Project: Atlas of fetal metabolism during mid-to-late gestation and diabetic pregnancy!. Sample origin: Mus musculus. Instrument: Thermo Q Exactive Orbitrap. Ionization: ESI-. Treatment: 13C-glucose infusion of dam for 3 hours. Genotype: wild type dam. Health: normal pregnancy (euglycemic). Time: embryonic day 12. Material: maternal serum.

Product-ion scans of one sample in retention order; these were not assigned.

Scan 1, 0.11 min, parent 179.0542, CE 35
116.1420 75, 133.9610 77, 167.9520 86, 179.0538 100

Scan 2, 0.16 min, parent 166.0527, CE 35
68.9942 4, 79.9557 36, 80.9635 3, 122.9662 1, 140.9762 1, 166.0526 100

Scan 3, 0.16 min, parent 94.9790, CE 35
76.9684 100, 94.9789 77

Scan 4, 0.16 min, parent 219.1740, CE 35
219.0909 1, 219.1151 1, 219.1741 100, 219.2096 1, 219.2482 1, 219.2709 1

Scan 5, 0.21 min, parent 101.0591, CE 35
56.9943 100, 60.9915 58, 61.9868 15, 73.0278 2, 99.0409 4, 101.0591 87

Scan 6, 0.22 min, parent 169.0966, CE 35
71.0123 6, 74.0132 3, 95.1339 3, 112.1313 4, 125.0956 6, 169.0965 100

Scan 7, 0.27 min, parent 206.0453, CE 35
79.9554 6, 166.0527 100

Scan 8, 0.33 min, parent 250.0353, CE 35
166.0527 100

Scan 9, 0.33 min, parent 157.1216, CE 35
73.0784 2, 89.0022 3, 111.0802 3, 113.0591 10, 134.9716 3, 157.1218 100

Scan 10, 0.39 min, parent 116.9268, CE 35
59.0123 2, 60.9915 49, 72.9681 18, 73.0278 20, 99.0071 4, 99.9240 19, 116.9268 100

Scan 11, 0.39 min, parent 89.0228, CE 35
51.9996 3, 59.0121 3, 71.0123 3, 73.0099 5, 89.0228 100

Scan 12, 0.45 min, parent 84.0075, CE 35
68.8340 88, 71.6639 100, 75.8812 99

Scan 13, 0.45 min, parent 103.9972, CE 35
60.0075 100, 67.9324 3, 80.0039 4, 90.9971 4

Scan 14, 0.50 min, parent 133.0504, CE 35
115.9193 45, 133.0505 100

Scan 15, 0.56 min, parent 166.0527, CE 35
68.9941 5, 79.9556 35, 80.9635 3, 122.9654 2, 166.0525 100

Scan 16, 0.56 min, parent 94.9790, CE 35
76.9684 100, 94.9789 77

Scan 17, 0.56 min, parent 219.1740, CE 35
219.0845 1, 219.1145 1, 219.1381 1, 219.1741 100, 219.2200 1, 219.2522 1

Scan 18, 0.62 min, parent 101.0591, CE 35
56.9943 100, 60.9916 52, 61.9868 8, 73.0279 3, 99.0409 3, 101.0591 85

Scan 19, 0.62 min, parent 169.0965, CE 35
71.0122 8, 75.8853 2, 125.0953 5, 169.0965 100

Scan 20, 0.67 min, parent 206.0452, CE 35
79.9557 7, 166.0527 100

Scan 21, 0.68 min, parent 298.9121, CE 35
66.9065 3, 77.8963 4, 166.0521 4, 214.9128 19, 232.9233 13, 253.7874 4, 259.1059 9, 280.9018 100, 298.9119 15

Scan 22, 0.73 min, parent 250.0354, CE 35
79.9557 3, 166.0526 100

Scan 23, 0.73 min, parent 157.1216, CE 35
65.9812 2, 95.0480 3, 113.0590 12, 113.0960 4, 157.1217 100

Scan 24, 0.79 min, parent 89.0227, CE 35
50.9755 3, 54.9497 4, 58.0186 3, 59.0120 4, 73.0098 5, 89.0228 100

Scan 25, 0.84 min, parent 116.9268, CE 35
59.0122 3, 60.9915 63, 72.9681 23, 73.0280 22, 99.9240 15, 101.0354 3, 116.9268 100

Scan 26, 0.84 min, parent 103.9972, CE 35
57.1441 3, 60.0075 100, 62.6482 3, 74.8872 4, 77.6021 4, 80.1192 4

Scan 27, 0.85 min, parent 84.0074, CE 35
51.0035 75, 51.9942 86, 52.9260 85, 53.9302 90, 55.9963 76, 56.0150 100, 57.0700 73, 58.9143 72, 60.8967 85, 63.9907 97, 73.0828 83, 80.9621 93

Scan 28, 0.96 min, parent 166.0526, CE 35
68.9941 4, 79.9557 36, 80.9635 3, 122.9661 2, 140.9759 1, 166.0526 100

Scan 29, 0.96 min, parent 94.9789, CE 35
76.9684 100, 94.9789 75

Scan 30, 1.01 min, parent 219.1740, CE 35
219.0895 1, 219.1153 1, 219.1740 100, 219.1970 1, 219.2179 1, 219.2692 1

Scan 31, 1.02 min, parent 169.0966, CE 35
66.0334 2, 71.0120 8, 73.8751 2, 81.9513 3, 98.0235 2, 119.9738 2, 125.0954 3, 126.0979 2, 142.1218 4, 169.0965 100

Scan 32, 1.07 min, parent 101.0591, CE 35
56.9942 100, 60.9915 57, 61.9869 10, 73.0278 3, 99.0411 4, 101.0590 89

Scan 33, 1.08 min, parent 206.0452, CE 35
79.9555 7, 166.0526 100

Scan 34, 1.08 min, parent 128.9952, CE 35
53.0411 2, 58.9923 80, 68.9941 73, 73.9517 2, 85.0276 5, 105.0631 2, 128.9951 100

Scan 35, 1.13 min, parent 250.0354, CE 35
79.9558 2, 166.0526 100

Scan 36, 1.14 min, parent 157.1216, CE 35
113.0591 10, 134.9712 3, 138.1656 3, 157.1217 100

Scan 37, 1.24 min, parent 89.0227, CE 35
59.0124 3, 60.0670 4, 73.0100 9, 89.0227 100

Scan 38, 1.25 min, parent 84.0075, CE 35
50.9166 99, 51.0253 97, 71.2461 100

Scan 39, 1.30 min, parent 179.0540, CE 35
66.0452 55, 66.9850 64, 87.0071 91, 121.8660 68, 130.0490 80, 179.0549 100

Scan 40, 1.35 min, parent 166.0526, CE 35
68.9942 5, 79.9557 34, 80.9634 3, 166.0526 100

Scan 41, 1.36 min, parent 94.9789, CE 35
76.9684 100, 94.9789 77

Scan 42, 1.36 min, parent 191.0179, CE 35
71.9182 44, 72.0415 45, 73.0279 45, 77.9425 51, 111.0067 100, 166.0534 68, 171.0675 51

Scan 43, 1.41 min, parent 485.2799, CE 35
53.9184 1, 53.9213 5, 469.2484 1, 485.2799 100

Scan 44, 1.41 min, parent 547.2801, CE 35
53.9213 5, 485.2801 100

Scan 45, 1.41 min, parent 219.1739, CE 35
219.0900 1, 219.1304 1, 219.1741 100, 219.2088 1, 219.2493 1

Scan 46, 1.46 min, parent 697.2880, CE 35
60.9915 100, 78.9574 3, 297.1247 4, 367.1662 3

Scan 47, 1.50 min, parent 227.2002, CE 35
227.1161 1, 227.1535 1, 227.2002 100, 227.2367 1, 227.2471 1

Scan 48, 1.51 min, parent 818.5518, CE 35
78.9574 15, 124.9991 31, 152.9942 8, 163.0148 4, 179.0098 5, 181.0254 3, 221.1533 3, 255.2315 81, 279.2315 100, 293.2470 3

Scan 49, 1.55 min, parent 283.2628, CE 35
283.1508 1, 283.1956 1, 283.2627 100, 283.3917 1

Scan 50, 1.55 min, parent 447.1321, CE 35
78.9574 5, 148.9991 4, 158.9239 1, 179.0097 1, 205.1584 1, 417.1215 1, 447.1317 100

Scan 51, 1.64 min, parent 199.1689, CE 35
58.9923 1, 68.9941 1, 128.9951 6, 146.9860 1, 199.1687 100

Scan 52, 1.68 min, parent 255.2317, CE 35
255.1230 1, 255.1864 1, 255.2316 100, 255.2893 1

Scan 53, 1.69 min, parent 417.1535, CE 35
91.0536 5, 135.0434 100

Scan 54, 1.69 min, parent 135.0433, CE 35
91.0537 39, 92.0574 3, 107.0478 3, 108.0198 7, 135.0434 100

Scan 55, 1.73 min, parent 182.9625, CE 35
66.8986 3, 68.9943 4, 112.9594 100, 182.9621 6

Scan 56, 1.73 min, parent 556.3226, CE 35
78.9574 35, 96.9679 6, 110.9837 3, 111.9550 5, 124.9991 23, 136.9991 3, 151.0148 3, 152.9941 69, 163.0148 4, 171.0046 3, 179.0096 4, 180.0176 11, 238.0840 2, 255.2315 100, 409.2339 7, 419.2546 2, 435.2495 3, 464.2762 3

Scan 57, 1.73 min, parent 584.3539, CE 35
78.9574 38, 96.9679 7, 110.9836 4, 111.9551 5, 124.9992 25, 136.9991 3, 151.0150 3, 152.9941 69, 163.0149 4, 171.0047 3, 179.0098 4, 180.0176 10, 238.0840 3, 283.2629 100, 437.2651 5, 463.2808 3, 492.3065 3

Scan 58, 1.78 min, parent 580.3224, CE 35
78.9574 36, 96.9679 5, 110.9836 2, 111.9551 4, 124.9991 18, 136.9990 2, 152.9941 88, 163.0148 3, 171.0045 3, 179.0098 4, 180.0174 6, 181.0255 3, 221.1531 3, 238.0833 3, 279.2315 100, 293.2471 3, 433.2338 5, 488.2760 2

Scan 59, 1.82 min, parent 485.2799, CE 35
53.9184 1, 53.9213 5, 485.2798 100

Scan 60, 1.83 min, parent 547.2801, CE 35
53.9213 5, 485.2801 100
